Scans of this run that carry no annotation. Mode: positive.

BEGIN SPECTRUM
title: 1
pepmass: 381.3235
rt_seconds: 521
# m/e | Intensity
158.087 | 40
159.087 | 42
161.098 | 11
171.091 | 111
172.097 | 50
185.108 | 16
186.112 | 17
199.127 | 12
255.175 | 14
297.232 | 15
325.235 | 10
381.324 | 999
END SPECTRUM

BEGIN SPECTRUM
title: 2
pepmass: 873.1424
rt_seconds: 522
# m/e | Intensity
135.001 | 40
144.941 | 38
146.041 | 39
158.963 | 65
162.042 | 51
184.061 | 49
200.952 | 89
223.057 | 68
226.953 | 182
237.071 | 45
238.081 | 36
270.972 | 41
326.899 | 41
409.259 | 37
462.883 | 38
464.920 | 43
575.309 | 45
586.786 | 36
596.956 | 36
626.974 | 35
676.941 | 35
739.546 | 41
790.065 | 37
806.584 | 39
869.655 | 48
870.595 | 39
871.130 | 82
873.143 | 999
END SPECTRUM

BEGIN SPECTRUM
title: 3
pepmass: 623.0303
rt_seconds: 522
# m/e | Intensity
200.952 | 59
216.919 | 177
226.951 | 117
248.976 | 58
269.942 | 63
289.941 | 62
290.932 | 59
309.942 | 64
351.932 | 64
353.957 | 79
373.967 | 92
393.938 | 54
393.975 | 150
413.990 | 131
415.972 | 105
455.933 | 72
455.976 | 148
457.980 | 89
475.998 | 179
477.989 | 390
540.007 | 729
540.974 | 57
541.017 | 97
558.005 | 186
620.111 | 61
620.143 | 56
621.132 | 95
623.035 | 999
END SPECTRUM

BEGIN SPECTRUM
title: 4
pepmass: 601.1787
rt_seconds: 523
# m/e | Intensity
134.999 | 78
158.971 | 72
165.098 | 30
167.052 | 70
181.062 | 33
184.892 | 48
190.929 | 29
192.918 | 43
200.952 | 261
225.034 | 46
227.022 | 32
260.954 | 33
261.098 | 33
270.983 | 39
272.957 | 29
284.820 | 38
299.060 | 86
300.011 | 31
300.060 | 46
301.068 | 82
302.065 | 65
303.871 | 36
346.969 | 36
396.353 | 33
599.445 | 32
599.486 | 39
601.179 | 999
END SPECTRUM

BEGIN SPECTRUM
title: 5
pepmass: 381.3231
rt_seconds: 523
# m/e | Intensity
129.118 | 12
147.116 | 22
158.079 | 41
171.090 | 116
172.096 | 20
180.087 | 13
184.890 | 40
185.107 | 57
187.127 | 12
227.142 | 14
228.159 | 17
244.064 | 12
254.106 | 16
341.380 | 12
381.324 | 999
END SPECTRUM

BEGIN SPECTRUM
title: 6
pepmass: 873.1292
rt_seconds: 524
# m/e | Intensity
118.092 | 34
134.994 | 47
158.965 | 66
167.055 | 31
184.074 | 53
200.951 | 40
216.933 | 31
218.921 | 35
226.953 | 98
260.944 | 31
270.970 | 133
281.044 | 32
300.072 | 29
305.973 | 32
310.930 | 32
336.926 | 47
355.067 | 37
368.892 | 34
394.891 | 41
410.846 | 29
457.331 | 30
463.218 | 48
473.302 | 29
500.891 | 30
570.536 | 35
697.493 | 30
871.133 | 137
873.142 | 999
END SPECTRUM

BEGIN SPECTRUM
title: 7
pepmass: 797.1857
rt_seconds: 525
# m/e | Intensity
135.002 | 21
136.024 | 12
146.982 | 22
158.924 | 16
158.964 | 25
184.072 | 121
185.081 | 12
195.000 | 13
200.950 | 13
216.912 | 12
226.941 | 29
232.908 | 14
254.983 | 13
270.973 | 18
294.942 | 12
339.291 | 13
352.892 | 13
355.056 | 13
359.228 | 14
361.036 | 13
396.936 | 13
457.226 | 29
459.229 | 20
469.303 | 14
794.616 | 14
795.221 | 38
795.597 | 14
797.184 | 999
END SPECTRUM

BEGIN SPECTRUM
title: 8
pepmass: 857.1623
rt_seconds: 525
# m/e | Intensity
135.005 | 41
158.973 | 35
200.953 | 93
216.920 | 31
226.951 | 141
244.972 | 32
294.937 | 34
299.076 | 31
320.846 | 34
336.930 | 51
378.895 | 32
380.952 | 34
408.285 | 27
418.969 | 25
420.893 | 31
420.996 | 26
450.857 | 36
518.450 | 34
519.451 | 29
784.581 | 26
785.584 | 35
854.233 | 27
854.534 | 29
854.946 | 26
855.109 | 27
855.155 | 32
855.200 | 95
857.154 | 999
END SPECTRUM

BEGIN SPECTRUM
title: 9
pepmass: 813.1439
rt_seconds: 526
# m/e | Intensity
135.006 | 39
146.983 | 44
184.036 | 30
184.074 | 602
200.953 | 144
216.919 | 26
218.919 | 29
226.946 | 44
237.074 | 36
270.975 | 63
302.936 | 33
336.929 | 80
406.954 | 33
473.252 | 26
478.840 | 27
485.308 | 28
485.356 | 64
487.361 | 26
570.525 | 29
627.531 | 37
751.519 | 34
752.507 | 29
810.568 | 37
810.612 | 31
811.162 | 292
811.484 | 27
811.536 | 28
813.150 | 999
END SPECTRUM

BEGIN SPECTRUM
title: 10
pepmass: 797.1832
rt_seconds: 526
# m/e | Intensity
135.004 | 69
158.964 | 27
184.013 | 35
184.075 | 283
200.956 | 59
216.928 | 24
226.945 | 60
237.055 | 25
258.903 | 24
297.092 | 27
301.054 | 29
320.863 | 49
327.223 | 27
336.926 | 34
355.075 | 30
356.926 | 25
359.038 | 29
377.249 | 26
407.142 | 23
457.250 | 58
469.329 | 63
470.295 | 22
560.245 | 28
658.238 | 21
795.124 | 49
795.231 | 67
795.520 | 31
797.174 | 999
END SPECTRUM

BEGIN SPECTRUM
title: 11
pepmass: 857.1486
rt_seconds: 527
# m/e | Intensity
174.947 | 16
216.922 | 39
218.917 | 20
223.060 | 16
226.948 | 47
270.978 | 22
299.056 | 24
301.049 | 16
305.983 | 17
306.024 | 19
310.925 | 33
326.893 | 25
352.909 | 16
370.200 | 18
378.904 | 52
380.954 | 18
388.836 | 31
394.893 | 16
416.044 | 20
432.118 | 16
446.911 | 34
472.368 | 18
514.873 | 19
594.506 | 30
596.494 | 18
660.659 | 16
855.204 | 51
857.149 | 999
END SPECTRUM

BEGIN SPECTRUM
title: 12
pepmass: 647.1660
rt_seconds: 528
# m/e | Intensity
134.999 | 21
148.940 | 21
152.056 | 20
158.967 | 33
174.953 | 31
184.070 | 20
200.953 | 37
237.073 | 34
238.071 | 35
260.943 | 20
299.023 | 21
301.057 | 40
308.878 | 22
318.863 | 22
320.312 | 21
321.089 | 23
355.061 | 26
356.067 | 43
357.073 | 40
360.035 | 23
361.031 | 29
362.979 | 21
373.108 | 22
526.270 | 21
644.459 | 25
644.592 | 35
645.204 | 82
647.164 | 999
END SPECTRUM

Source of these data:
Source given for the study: animalia
Instrument: maXis
Preparation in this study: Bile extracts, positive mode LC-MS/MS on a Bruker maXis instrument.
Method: positive mode LC-MS/MS, maXis
Material: bile
Data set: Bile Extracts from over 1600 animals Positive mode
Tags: Bile Acids, Animals, Bile Salts
Accession: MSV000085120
